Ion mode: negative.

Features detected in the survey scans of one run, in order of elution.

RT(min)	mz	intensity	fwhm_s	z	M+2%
18.88	130.890	3.0e0	7	-	-
18.89	118.990	1.0e1	13	-	-
18.89	571.706	2.0e0	4	-	-
18.90	190.927	2.6e1	17	-	-
18.90	206.973	2.3e1	8	-	-
18.90	615.708	7.8e0	4	-	-
18.90	308.864	4.1e0	4	-	-
18.91	156.896	1.1e1	3	-	-
18.92	162.892	2.1e1	4	-	-
18.92	263.861	1.7e1	6	-	-
18.92	178.978	1.2e1	5	-	-
18.93	140.899	3.0e0	6	-	-
18.93	542.726	3.0e0	5	-	-
18.93	100.931	5.1e0	5	-	-
18.93	529.658	2.0e0	6	-	-
18.94	218.866	1.2e1	7	-	-
18.96	112.984	5.1e0	4	-	-
18.98	101.936	5.1e0	7	-	-
18.98	422.778	5.1e0	5	-	-
18.98	173.872	2.1e1	2	-	-
18.98	162.977	1.4e1	3	-	-
18.99	216.880	3.0e0	5	-	-
19.00	178.914	4.1e0	4	-	-
19.00	408.779	4.1e0	4	-	-
19.00	335.784	3.0e0	3	-	-
19.01	112.984	5.1e0	4	-	-
19.01	350.830	4.1e0	4	-	-
19.02	134.987	1.3e1	11	-	-
19.03	352.848	8.1e0	4	-	-
19.04	206.972	2.8e1	6	-	-
19.04	146.937	2.7e1	5	-	-
19.04	159.889	9.1e0	6	-	-
19.04	117.927	2.0e0	4	-	-
19.04	538.677	2.0e0	4	-	-
19.06	118.991	9.1e0	4	-	-
19.07	116.924	1.3e1	5	-	-
19.07	171.876	3.0e0	4	-	-
19.09	183.010	1.8e1	5	-	-
19.09	101.943	4.1e0	3	-	-
19.12	162.987	1.3e1	5	-	-
